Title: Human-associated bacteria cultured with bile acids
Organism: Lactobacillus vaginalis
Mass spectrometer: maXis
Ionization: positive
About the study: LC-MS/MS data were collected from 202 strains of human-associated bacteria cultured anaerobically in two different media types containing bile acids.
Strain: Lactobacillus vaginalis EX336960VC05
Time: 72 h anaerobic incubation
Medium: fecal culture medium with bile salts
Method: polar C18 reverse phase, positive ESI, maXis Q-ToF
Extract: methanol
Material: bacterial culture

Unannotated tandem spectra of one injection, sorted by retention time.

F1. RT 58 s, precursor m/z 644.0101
	641.3358 <100>
	642.3438 <46>
	644.0131 <19>
	152.0556 <17>
	129.1039 <15>
	312.1693 <15>
	86.0588 <14>
	174.0366 <14>
	255.1518 <13>
	325.1472 <13>
	389.0786 <12>
	529.5539 <12>
	358.0164 <11>
	410.0630 <11>
	162.0240 <11>
	237.0330 <11>
	175.1207 <11>
	343.2191 <10>
	435.6975 <10>
	334.0275 <10>
	413.4186 <10>
	496.0722 <10>

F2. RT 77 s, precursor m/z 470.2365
	86.0603 <100>
	455.2346 <91>
	147.0787 <78>
	244.1313 <76>
	112.0928 <72>
	425.7147 <71>
	152.0568 <68>
	127.0859 <61>
	169.0947 <58>
	114.0556 <54>
	197.1048 <53>
	198.1012 <52>
	365.1282 <51>
	361.6803 <50>
	427.2467 <50>
	218.1126 <46>
	81.0337 <45>
	141.0995 <45>
	315.1620 <45>
	143.0812 <44>
	137.0694 <44>
	255.1454 <44>

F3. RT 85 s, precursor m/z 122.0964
	105.0695 <100>
	79.0546 <94>
	103.0564 <81>
	77.0395 <51>
	95.0510 <40>
	81.0360 <17>
	105.0455 <17>
	99.9484 <16>
	78.0355 <10>
	104.0579 <10>
	80.9918 <9>
	80.0565 <9>
	106.0745 <8>
	77.0153 <8>

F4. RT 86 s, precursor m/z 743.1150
	622.0285 <100>
	105.0696 <42>
	122.0957 <19>
	623.0134 <15>
	106.0746 <7>
	209.0944 <7>
	504.4792 <7>
	539.9984 <6>
	625.3566 <6>
	523.2309 <5>
	558.0903 <5>
	563.8161 <5>
	395.1536 <5>
	440.9757 <5>
	536.9514 <5>
	709.3483 <4>
	437.2168 <4>
	418.1297 <4>
	466.1879 <4>
	569.1641 <4>
	533.5184 <4>
	479.1859 <4>

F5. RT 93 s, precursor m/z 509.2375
	318.1310 <100>
	129.1021 <29>
	171.0790 <26>
	86.0595 <25>
	319.1317 <25>
	320.1357 <19>
	86.0981 <19>
	242.1162 <18>
	483.2615 <16>
	139.0857 <13>
	393.1797 <13>
	442.1949 <13>
	206.0852 <12>
	211.0776 <12>
	350.0788 <12>
	429.1685 <12>
	336.9883 <12>
	480.4865 <12>
	496.2612 <12>
	407.2443 <11>
	128.1036 <11>
	155.0763 <11>

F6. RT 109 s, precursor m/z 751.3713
	751.3733 <100>
	301.1884 <42>
	152.0552 <14>
	470.2844 <12>
	283.1052 <11>
	526.2933 <11>
	522.0967 <10>
	226.1514 <10>
	479.2430 <10>
	663.1441 <9>
	280.1209 <9>
	392.1624 <9>
	354.1683 <9>
	475.0069 <9>
	587.3582 <9>
	151.0851 <9>
	268.1300 <9>
	597.3325 <8>
	683.2068 <8>
	331.0362 <8>
	457.2070 <8>
	513.0157 <8>

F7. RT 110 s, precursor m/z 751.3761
	751.3732 <100>
	301.1873 <34>
	526.3070 <23>
	226.1226 <22>
	244.1644 <22>
	451.1918 <21>
	283.0989 <19>
	255.9689 <15>
	148.1204 <14>
	462.1711 <14>
	487.2634 <14>
	626.4716 <13>
	469.1985 <12>
	635.9754 <12>
	546.4943 <12>
	500.2277 <12>
	418.9850 <12>
	517.8764 <12>
	382.0907 <11>
	622.0304 <11>
	220.0375 <11>
	319.1339 <11>

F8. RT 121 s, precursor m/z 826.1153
	622.0308 <100>
	188.0706 <29>
	623.0346 <14>
	205.0983 <7>
	189.0766 <5>
	190.0802 <3>

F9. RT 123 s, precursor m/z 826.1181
	622.0286 <100>
	188.0700 <37>
	623.0324 <14>
	205.0988 <10>
	189.0744 <5>
	146.0593 <3>

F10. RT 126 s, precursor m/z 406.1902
	188.0712 <100>
	146.0611 <44>
	129.1006 <19>
	205.1012 <13>
	170.0629 <12>
	86.0983 <11>
	130.0667 <7>
	202.1183 <7>
	206.1088 <7>
	383.8974 <6>
	201.1195 <6>
	181.0952 <6>
	175.0682 <6>
	269.0771 <6>
	227.1136 <6>
	160.1071 <6>
	244.1646 <5>
	250.0564 <5>
	117.0673 <5>
	202.0550 <5>
	181.0637 <5>
	231.1180 <5>

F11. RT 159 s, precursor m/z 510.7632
	188.0712 <100>
	205.0978 <27>
	183.1507 <21>
	86.0979 <15>
	159.0928 <12>
	104.0526 <11>
	320.1593 <10>
	84.0804 <9>
	274.1566 <9>
	129.1024 <9>
	189.0721 <8>
	201.1241 <8>
	358.1314 <8>
	81.0377 <7>
	97.0329 <7>
	357.2055 <7>
	130.0532 <7>
	136.0754 <7>
	263.1389 <7>
	439.2403 <7>
	130.0790 <7>
	291.0733 <7>

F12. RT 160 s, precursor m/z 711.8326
	415.2352 <100>
	211.1447 <60>
	188.0725 <53>
	205.0988 <39>
	155.0808 <33>
	169.1363 <33>
	120.0782 <31>
	159.0894 <29>
	508.2368 <27>
	173.0992 <26>
	529.1855 <24>
	189.0780 <24>
	425.1967 <24>
	206.1017 <23>
	314.1360 <22>
	263.1428 <22>
	462.2339 <22>
	553.7448 <21>
	185.0945 <21>
	84.0786 <21>
	116.0726 <20>
	318.1884 <20>

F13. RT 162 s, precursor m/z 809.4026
	809.4031 <100>
	183.1497 <41>
	415.2329 <37>
	211.1461 <24>
	416.2455 <18>
	807.7048 <18>
	518.1934 <14>
	554.2241 <11>
	807.4155 <10>
	318.1905 <10>
	637.2996 <10>
	341.1390 <9>
	726.3262 <9>
	613.3030 <9>
	658.9930 <9>
	429.1323 <9>
	551.5105 <9>
	642.3470 <9>
	686.3607 <9>
	676.3364 <9>
	800.8855 <9>
	98.0250 <8>

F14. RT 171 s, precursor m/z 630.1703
	303.0885 <100>
	476.1161 <51>
	331.1006 <49>
	483.1095 <13>
	325.0749 <11>
	503.0914 <10>
	477.1200 <9>
	304.0911 <9>
	153.0176 <8>
	262.0627 <8>
	129.0545 <7>
	318.1819 <7>
	359.0439 <7>
	85.0282 <7>
	332.1010 <7>
	283.1191 <6>
	401.0739 <5>
	347.0683 <5>
	395.0702 <5>
	463.1157 <5>
	175.0036 <5>
	487.1279 <5>

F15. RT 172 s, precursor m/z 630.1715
	303.0874 <100>
	331.1006 <52>
	476.1144 <19>
	325.0698 <17>
	483.1055 <15>
	331.0676 <15>
	304.0952 <12>
	85.0311 <11>
	401.0905 <8>
	503.0940 <7>
	229.1129 <7>
	169.0967 <7>
	377.0590 <7>
	332.0995 <7>
	488.1299 <6>
	120.0814 <6>
	590.2922 <6>
	252.0462 <6>
	476.6511 <6>
	141.1005 <6>
	414.2025 <6>
	211.1445 <5>

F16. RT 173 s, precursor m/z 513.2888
	245.1134 <100>
	455.2650 <47>
	171.1488 <43>
	342.1801 <41>
	456.2656 <27>
	86.0966 <22>
	120.0792 <20>
	427.2703 <16>
	148.0607 <13>
	358.2127 <13>
	227.1025 <12>
	246.1240 <12>
	217.1307 <12>
	472.2887 <12>
	209.0942 <9>
	195.1156 <9>
	181.0979 <9>
	473.3097 <9>
	233.1665 <7>
	343.1780 <7>
	101.0698 <7>
	472.3248 <7>

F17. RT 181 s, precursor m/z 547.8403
	376.2184 <100>
	313.6909 <49>
	362.2172 <46>
	376.7198 <44>
	418.7609 <25>
	86.0958 <24>
	231.1717 <23>
	254.1625 <23>
	327.6897 <20>
	183.1490 <16>
	432.7760 <15>
	147.1230 <15>
	185.1284 <15>
	211.1390 <15>
	417.0081 <13>
	419.2589 <13>
	115.0858 <12>
	507.3024 <11>
	392.8561 <11>
	280.0733 <11>
	362.7254 <11>
	384.1171 <11>

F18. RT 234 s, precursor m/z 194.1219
	135.0448 <100>
	107.0480 <69>
	136.0476 <18>
	98.0591 <18>
	139.0547 <13>
	142.0786 <11>
	118.9220 <9>
	105.0425 <8>
	152.1067 <8>
	133.1003 <8>
	192.1141 <8>
	94.0656 <7>
	128.9608 <7>
	128.9878 <6>
	187.9226 <4>

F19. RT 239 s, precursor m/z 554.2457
	554.2457 <100>
	536.2372 <16>
	537.2385 <5>
	501.2144 <3>
	518.2360 <2>
	412.0495 <2>
	323.1322 <2>
	376.0582 <2>
	408.1098 <2>
	252.1170 <2>
	537.1943 <2>
	277.2213 <2>
	125.0977 <1>
	414.2676 <1>
	354.9751 <1>
	454.7303 <1>
	500.2211 <1>
	540.2103 <1>
	104.0529 <1>
	484.2902 <1>
	507.2534 <1>
	181.1338 <1>

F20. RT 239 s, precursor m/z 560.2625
	560.2603 <100>
	506.2413 <3>
	558.2412 <3>
	557.2491 <2>
	516.2408 <2>
	554.2435 <2>
	79.0538 <2>
	388.9333 <2>
	430.0346 <2>
	129.1045 <2>
	517.0262 <1>
	242.0049 <1>
	316.8383 <1>
	336.2398 <1>
	152.0564 <1>
	444.5148 <1>
	286.1318 <1>
	136.0622 <1>
	479.9986 <1>
	301.1934 <1>
	440.1562 <1>
	450.2991 <1>

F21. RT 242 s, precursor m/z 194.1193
	135.0452 <100>
	107.0505 <60>
	79.0570 <27>
	188.9293 <14>
	85.9471 <12>
	121.0885 <11>
	113.9419 <10>
	168.9280 <9>
	174.8724 <9>
	160.9015 <8>
	108.0850 <8>
	170.9147 <8>
	136.9601 <7>
	83.9516 <7>
	119.9722 <6>

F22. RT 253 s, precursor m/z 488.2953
	488.2950 <100>
	470.2820 <22>
	413.2660 <14>
	208.1040 <9>
	153.0534 <6>
	244.1262 <6>
	260.1015 <6>
	422.8175 <6>
	83.0244 <6>
	178.9327 <6>
	308.8261 <5>
	254.0916 <5>
	282.1789 <5>
	430.2852 <5>
	148.8612 <5>
	414.8084 <5>
	436.8503 <5>
	434.8600 <5>
	147.0042 <5>
	210.8868 <4>
	276.9152 <4>
	347.0910 <4>

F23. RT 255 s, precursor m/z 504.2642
	504.2626 <100>
	486.2574 <23>
	128.9531 <12>
	303.0928 <11>
	318.9159 <10>
	354.9131 <9>
	380.9938 <9>
	129.1067 <9>
	405.1287 <9>
	450.2427 <9>
	452.2369 <9>
	382.3219 <8>
	131.9789 <8>
	255.1448 <8>
	381.9767 <7>
	349.0655 <7>
	205.9380 <7>
	304.9707 <7>
	164.9185 <7>
	220.8977 <7>
	335.1082 <7>
	388.9236 <7>

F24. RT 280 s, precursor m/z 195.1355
	107.0502 <100>
	135.0444 <98>
	108.0514 <24>
	136.0481 <10>
	98.0624 <8>
	136.9449 <7>
	115.9612 <7>
	84.9582 <7>
	137.0978 <7>
	178.1327 <7>
	126.0040 <6>
	193.0948 <6>
	172.9544 <5>
	92.9047 <5>

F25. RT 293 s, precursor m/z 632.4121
	355.2638 <100>
	356.2665 <25>
	465.2518 <22>
	373.2741 <21>
	431.2771 <21>
	447.2441 <13>
	466.2578 <9>
	483.2658 <6>
	432.2784 <6>
	374.2821 <5>
	357.2711 <5>
	437.2721 <4>
	448.2454 <4>
	337.2547 <3>

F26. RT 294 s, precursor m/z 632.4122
	355.2631 <100>
	465.2531 <27>
	373.2757 <20>
	356.2678 <20>
	447.2429 <17>
	431.2757 <16>
	466.2551 <11>
	432.2797 <9>
	448.2441 <7>
	374.2773 <7>
	483.2653 <6>
	410.2605 <4>
	245.1533 <4>
	419.2680 <4>

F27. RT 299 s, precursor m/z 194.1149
	135.0441 <100>
	107.0494 <65>
	194.1153 <12>
	121.0566 <11>
	133.0643 <10>
	84.9602 <10>
	180.1042 <9>
	113.9358 <9>
	108.0557 <8>
	170.9735 <8>
	185.9299 <8>
	90.9033 <7>
	109.0000 <7>
	119.8435 <5>

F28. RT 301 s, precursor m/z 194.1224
	135.0448 <100>
	107.0492 <16>
	188.9238 <11>
	134.9438 <11>
	150.9957 <9>
	131.9560 <7>
	96.9404 <7>
	150.9687 <6>
	170.9153 <5>
	149.9299 <5>

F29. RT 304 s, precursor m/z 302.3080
	302.3058 <100>
	284.2950 <16>
	106.0891 <12>
	173.8433 <9>
	275.0519 <8>
	192.9081 <7>
	237.0377 <7>
	243.1405 <7>
	186.0450 <7>
	140.9798 <6>
	162.9229 <6>
	194.9497 <6>
	95.0800 <6>
	250.9992 <5>
	255.9203 <5>
	234.9280 <5>
	107.9665 <4>
	186.9207 <4>
	193.9027 <4>
	184.9405 <3>
	245.9665 <3>

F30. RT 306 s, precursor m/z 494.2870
	494.2870 <100>
	294.1063 <12>
	407.8682 <11>
	277.0177 <10>
	404.7897 <10>
	335.1814 <10>
	354.8995 <9>
	492.4302 <9>
	250.9431 <9>
	270.9168 <9>
	281.9960 <9>
	144.9276 <8>
	322.2666 <8>
	403.1607 <8>
	382.7955 <8>
	437.8632 <8>
	388.9794 <8>
	353.8041 <7>
	431.2177 <7>
	447.2345 <7>
	116.0681 <7>
	389.8595 <6>

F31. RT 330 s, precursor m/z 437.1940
	437.1999 <100>
	435.2675 <17>
	252.8935 <15>
	232.9616 <14>
	146.0330 <12>
	186.9153 <12>
	80.9475 <11>
	294.9012 <10>
	274.8436 <9>
	185.9980 <8>
	334.9126 <8>
	99.9854 <8>
	211.0927 <8>
	140.0693 <7>
	158.9269 <7>
	308.8085 <7>
	358.8218 <6>
	167.9120 <6>
	176.8925 <6>
	377.1158 <6>
	403.2060 <5>

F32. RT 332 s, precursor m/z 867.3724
	453.1688 <100>
	454.1709 <28>
	455.1664 <19>
	456.1633 <3>

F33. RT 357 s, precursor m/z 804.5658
	415.2823 <100>
	416.2855 <20>
	433.2919 <17>
	357.2787 <3>

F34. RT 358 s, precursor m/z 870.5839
	337.2758 <100>
	478.2923 <68>
	475.2364 <42>
	338.2806 <19>
	474.2480 <17>
	216.0638 <16>
	437.2647 <12>
	473.2419 <11>
	460.2766 <9>
	82.9443 <9>
	438.2754 <8>
	415.2867 <7>
	306.2769 <7>
	80.9462 <6>
	142.0317 <5>
	501.2193 <5>
	479.2989 <5>
	461.2791 <4>
	483.2015 <4>
	692.1608 <4>
	180.1967 <4>
	319.2671 <4>

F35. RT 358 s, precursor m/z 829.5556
	437.2643 <100>
	438.2708 <28>
	437.1951 <19>
	829.5615 <11>
	438.1953 <8>
	455.2713 <6>
	435.2485 <6>
	415.2788 <5>
	610.3774 <3>
	757.5141 <3>
	357.2818 <3>
	634.8720 <3>
	627.3948 <3>
	135.1166 <3>

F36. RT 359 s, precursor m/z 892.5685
	500.2747 <100>
	457.2310 <43>
	501.2767 <33>
	437.2690 <29>
	845.5249 <20>
	458.2411 <20>
	846.5253 <16>
	851.5424 <12>
	497.2219 <12>
	496.2293 <10>
	146.0026 <10>
	455.2767 <8>
	847.5234 <8>
	845.4564 <8>
	573.9883 <7>
	337.2717 <7>
	213.9541 <6>
	634.8742 <6>
	439.2588 <6>
	851.4443 <6>
	708.8493 <5>
	438.2719 <5>

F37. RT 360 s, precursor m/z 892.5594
	500.2724 <100>
	457.2299 <41>
	437.2682 <25>
	497.2231 <25>
	845.5242 <21>
	438.2586 <19>
	440.2288 <16>
	851.5336 <16>
	852.5418 <16>
	501.2956 <15>
	498.2286 <15>
	496.2250 <11>
	874.4391 <11>
	846.6116 <10>
	846.5239 <10>
	431.9244 <10>
	502.2473 <10>
	495.2121 <9>
	447.1254 <9>
	438.2961 <9>
	458.2314 <9>
	341.1443 <8>

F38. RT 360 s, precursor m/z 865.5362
	473.2411 <100>
	437.2671 <33>
	475.2401 <31>
	478.2915 <26>
	337.2696 <22>
	80.9491 <20>
	476.2394 <14>
	474.2498 <13>
	460.2946 <13>
	435.2493 <11>
	438.2728 <10>
	415.2870 <7>
	475.7922 <7>
	439.2663 <7>
	477.2580 <6>
	698.2855 <6>
	476.2919 <6>
	364.0633 <5>
	473.4325 <5>
	339.1696 <5>
	198.0546 <5>
	308.1856 <5>

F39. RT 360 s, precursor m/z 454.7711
	415.2821 <100>
	416.2839 <33>
	357.2822 <14>
	433.2946 <8>
	414.2478 <5>
	320.8261 <5>
	449.2541 <4>
	434.2986 <4>
	358.2829 <4>
	223.1806 <3>
	216.1851 <3>
	417.1926 <3>
	422.2401 <3>

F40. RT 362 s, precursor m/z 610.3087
	483.2484 <100>
	104.1077 <50>
	542.3178 <40>
	146.9809 <25>
	543.3235 <18>
	484.2429 <12>
	340.8935 <6>
	485.2626 <6>
	198.9734 <6>
	357.2750 <5>
	405.1723 <5>
	86.0891 <5>
	105.1111 <5>
	287.9682 <5>
	338.2468 <5>
	191.0286 <5>
	607.2994 <5>
	163.1476 <5>
	274.9720 <4>
	332.0097 <4>
	334.1638 <4>
	123.1150 <4>

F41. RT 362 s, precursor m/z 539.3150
	483.2488 <100>
	104.1071 <48>
	484.2534 <20>
	146.9817 <19>
	337.2749 <11>
	86.0976 <8>

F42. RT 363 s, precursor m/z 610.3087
	483.2480 <100>
	104.1065 <59>
	542.3217 <47>
	484.2517 <32>
	200.9494 <21>
	146.9790 <14>
	443.7873 <13>
	542.2038 <11>
	585.2172 <11>
	528.1316 <11>
	299.0092 <10>
	602.2353 <10>
	464.7853 <10>
	301.0624 <10>
	592.2228 <9>
	215.9927 <9>
	280.9466 <9>
	399.7823 <9>
	521.0441 <9>
	119.0881 <9>
	549.1635 <9>
	567.2068 <9>

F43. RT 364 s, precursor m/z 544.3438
	483.2477 <100>
	484.2532 <32>
	104.1063 <28>
	184.0741 <24>
	146.9813 <23>
	542.3228 <10>
	337.2717 <8>
	338.2708 <5>
	439.2164 <5>
	185.0754 <4>
	164.9946 <4>

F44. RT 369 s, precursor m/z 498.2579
	184.0735 <100>
	86.0965 <15>
	437.2058 <15>
	124.9996 <15>
	167.9789 <5>
	185.0771 <4>
	124.9351 <4>
	438.2152 <4>

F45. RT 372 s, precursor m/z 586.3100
	459.2484 <100>
	104.1075 <45>
	460.2509 <39>
	313.2767 <24>
	146.9841 <23>
	518.3251 <22>
	86.0978 <15>
	519.3274 <7>
	125.9868 <6>
	105.1053 <5>
	293.9794 <5>
	195.1104 <5>
	255.1274 <5>
	494.7287 <5>
	275.9727 <5>
	314.2800 <5>
	85.1040 <4>
	448.7404 <4>
	330.0041 <4>
	415.2324 <4>
	437.2123 <4>
	291.1692 <4>

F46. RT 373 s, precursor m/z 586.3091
	459.2463 <100>
	104.1083 <77>
	518.3257 <42>
	460.2525 <30>
	313.2731 <17>
	519.3229 <11>
	146.9823 <11>
	86.0960 <9>
	437.1987 <9>
	461.2506 <8>
	481.2401 <6>
	459.3134 <6>
	565.2733 <5>
	252.9448 <4>
	527.1741 <4>
	252.9674 <4>
	566.2431 <4>
	520.2591 <4>
	176.9897 <4>
	311.9534 <4>
	423.2005 <4>
	342.3339 <3>

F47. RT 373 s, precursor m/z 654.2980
	459.2518 <100>
	518.3159 <73>
	104.1051 <54>
	460.2511 <37>
	519.3327 <30>
	86.0979 <25>
	203.0078 <18>
	313.2762 <18>
	283.1849 <14>
	200.9567 <11>
	269.9580 <11>
	314.2589 <10>
	81.0681 <10>
	326.8824 <10>
	568.9916 <9>
	416.2198 <9>
	474.9253 <9>
	399.1796 <8>
	278.9113 <8>
	164.9929 <8>
	121.9878 <8>
	146.9787 <8>

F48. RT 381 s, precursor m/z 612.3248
	485.2610 <100>
	200.9562 <46>
	104.1078 <38>
	486.2723 <29>
	544.3389 <22>
	342.2013 <20>
	184.0758 <17>
	476.8503 <12>
	543.3267 <12>
	304.8437 <12>
	277.1711 <11>
	505.1859 <11>
	184.8897 <11>
	338.2717 <11>
	233.0762 <10>
	339.2855 <10>
	330.1441 <9>
	334.1418 <9>
	86.0930 <9>
	175.0329 <9>
	541.3329 <9>
	599.3508 <9>

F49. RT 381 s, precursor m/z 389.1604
	247.0455 <100>
	229.0371 <60>
	287.0578 <50>
	211.0262 <38>
	305.0625 <37>
	323.0745 <25>
	324.0772 <14>
	289.0424 <13>
	230.0402 <11>
	249.0428 <8>
	271.0771 <8>
	229.0701 <8>
	248.0481 <7>
	254.0744 <7>
	306.0627 <7>
	128.9525 <7>
	314.3333 <7>
	289.0992 <7>
	290.0791 <6>
	135.0836 <6>
	91.0523 <6>
	92.0580 <5>

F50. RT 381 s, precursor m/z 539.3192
	539.3174 <100>
	340.3242 <16>
	102.0914 <8>
	123.1178 <8>
	485.2713 <7>
	483.2521 <6>
	200.9533 <5>
	283.2680 <4>
	104.1053 <4>
	135.0039 <4>
	146.9796 <3>
	339.2870 <3>
	342.3272 <3>
	81.0715 <3>
	263.9016 <2>
	341.3234 <2>
	284.2639 <2>
	201.1572 <2>
	228.0399 <2>
	256.2668 <2>
	266.1430 <2>
	235.0930 <2>

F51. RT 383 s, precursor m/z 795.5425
	795.5413 <100>
	90.9781 <14>
	697.9857 <12>
	252.8750 <12>
	384.8812 <12>
	250.8811 <11>
	128.9497 <10>
	468.8544 <10>
	552.1581 <10>
	733.9990 <10>
	104.1067 <10>
	200.9864 <10>
	361.0166 <10>
	390.8832 <10>
	461.4878 <10>
	722.7900 <10>
	315.9859 <9>
	318.8618 <9>
	528.8533 <9>
	168.0685 <9>
	326.9027 <9>
	435.2153 <9>

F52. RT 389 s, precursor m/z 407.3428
	407.3432 <100>
	343.3660 <10>
	195.0951 <6>
	343.1243 <6>
	176.1096 <6>
	251.9493 <5>
	90.9774 <5>
	184.8901 <5>
	114.0917 <5>
	405.3853 <5>
	405.2489 <4>
	405.3286 <4>
	219.0270 <4>
	158.9966 <3>
	238.1124 <3>
	401.7328 <3>
	197.0892 <3>
	279.0497 <3>

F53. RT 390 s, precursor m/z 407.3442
	407.3460 <100>
	405.1703 <12>
	90.9799 <9>
	217.0598 <9>
	128.9473 <7>
	251.1509 <7>
	305.1238 <7>
	80.9491 <7>
	200.9512 <7>
	365.3070 <7>
	387.0140 <7>
	405.2942 <7>
	273.0351 <6>
	132.9862 <6>
	195.9918 <6>
	214.0067 <6>
	246.8639 <5>
	169.0460 <5>
	339.1964 <5>
	354.2396 <5>
	405.2640 <5>
	201.9493 <4>

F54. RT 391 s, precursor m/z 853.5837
	853.5811 <100>
	378.9175 <50>
	200.9550 <26>
	226.9497 <22>
	242.9440 <16>
	158.9692 <16>
	264.9333 <14>
	795.6005 <12>
	320.8618 <12>
	198.9663 <11>
	519.0179 <11>
	814.6530 <11>
	703.0958 <11>
	792.5898 <11>
	277.1480 <10>
	358.7712 <10>
	207.9538 <10>
	442.8765 <10>
	454.8679 <10>
	851.0819 <10>
	117.9574 <9>
	304.9129 <9>

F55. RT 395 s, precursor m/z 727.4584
	727.4607 <100>
	706.4625 <19>
	724.4702 <15>
	446.9072 <13>
	206.8987 <12>
	341.2020 <12>
	81.0730 <12>
	252.8819 <12>
	526.2835 <12>
	705.4775 <12>
	389.2474 <10>
	481.1824 <10>
	725.9540 <10>
	184.0733 <10>
	384.8509 <9>
	216.1150 <9>
	462.8905 <9>
	352.9024 <9>
	554.3846 <9>
	158.9659 <8>
	458.7619 <8>
	226.9542 <8>

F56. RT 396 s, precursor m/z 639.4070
	639.4056 <100>
	394.1395 <14>
	310.8496 <8>
	259.0151 <7>
	259.8898 <6>
	297.2366 <6>
	287.0956 <6>
	552.1390 <6>
	634.8712 <5>
	189.0860 <5>
	622.3304 <5>
	184.8859 <5>
	287.1633 <5>
	392.8143 <5>
	226.9541 <5>
	437.2797 <4>
	247.0348 <4>
	294.8614 <4>
	452.9883 <4>
	171.1143 <4>
	537.2079 <4>
	200.9533 <4>

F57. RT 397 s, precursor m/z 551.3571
	551.3554 <100>
	345.2365 <31>
	104.1066 <19>
	369.3404 <16>
	200.9560 <14>
	184.0878 <12>
	241.1624 <12>
	226.9593 <12>
	343.2154 <12>
	549.3538 <12>
	105.1085 <11>
	275.9131 <11>
	277.0997 <10>
	140.0664 <10>
	197.0775 <10>
	229.0988 <10>
	485.1447 <9>
	236.8986 <9>
	438.2610 <9>
	548.4729 <9>
	322.1477 <9>
	489.2980 <8>

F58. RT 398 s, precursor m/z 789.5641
	789.5591 <100>
	184.0727 <49>
	378.9104 <19>
	397.2774 <17>
	242.9430 <13>
	446.8945 <11>
	310.9268 <11>
	514.8824 <11>
	174.9480 <10>
	252.8842 <9>
	390.8645 <9>
	579.7504 <9>
	296.9912 <8>
	301.1267 <8>
	268.9227 <8>
	227.9545 <8>
	534.0105 <8>
	306.8986 <7>
	345.2453 <7>
	460.2447 <7>
	659.1140 <7>
	86.0972 <7>

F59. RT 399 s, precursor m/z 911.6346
	911.6336 <100>
	226.9524 <18>
	909.6176 <16>
	404.9152 <14>
	200.9516 <14>
	230.1126 <13>
	515.2983 <13>
	352.8921 <13>
	453.2450 <13>
	370.2800 <12>
	175.1526 <11>
	729.1791 <10>
	234.9129 <9>
	581.7988 <9>
	294.9381 <9>
	508.8759 <9>
	315.1938 <9>
	332.9162 <8>
	780.6627 <8>
	189.0126 <8>
	546.2765 <8>
	272.8880 <8>

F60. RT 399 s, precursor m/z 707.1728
	707.1744 <100>
	184.0741 <36>
	226.9527 <22>
	90.9766 <14>
	200.9544 <14>
	368.8794 <11>
	158.9624 <11>
	235.1081 <10>
	463.2467 <9>
	296.9839 <8>
	326.8995 <8>
	461.0279 <8>
	252.8765 <8>
	704.9985 <8>
	407.1218 <7>
	301.1870 <7>
	318.9460 <7>
	336.8538 <7>
	356.0568 <7>
	378.9143 <7>
	453.2832 <7>
	505.2433 <7>

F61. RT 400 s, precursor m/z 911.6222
	911.6249 <100>
	226.9557 <37>
	200.9624 <19>
	336.9254 <14>
	158.9639 <13>
	404.9564 <13>
	270.9900 <12>
	83.0648 <11>
	890.7311 <11>
	364.8751 <10>
	382.9253 <9>
	395.2075 <9>
	514.2346 <9>
	503.1377 <9>
	367.2100 <9>
	514.8895 <8>
	709.2512 <8>
	306.8745 <8>
	310.9291 <8>
	541.8759 <8>
	549.1669 <8>
	588.8909 <8>

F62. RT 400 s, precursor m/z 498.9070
	226.9534 <100>
	184.0746 <84>
	158.9644 <65>
	90.9759 <43>
	104.1071 <36>
	124.9985 <31>
	184.8890 <26>
	496.3329 <24>
	497.3238 <24>
	496.2994 <18>
	252.8781 <17>
	82.9529 <17>
	84.0559 <12>
	107.0911 <12>
	224.8826 <11>
	182.9677 <11>
	295.8680 <10>
	496.3957 <10>
	184.2029 <10>
	326.8244 <10>
	480.3911 <10>
	193.1457 <10>

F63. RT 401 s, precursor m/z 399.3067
	399.3079 <100>
	111.0555 <16>
	81.0713 <10>
	159.0210 <9>
	298.2736 <9>
	134.0025 <8>
	124.0440 <7>
	299.1580 <7>
	340.1624 <7>
	291.1233 <7>
	155.0983 <7>
	90.9741 <6>
	270.0774 <6>
	313.1908 <6>
	121.0269 <6>
	369.2422 <5>
	261.2056 <5>
	343.2400 <5>
	184.8917 <5>
	128.9584 <4>
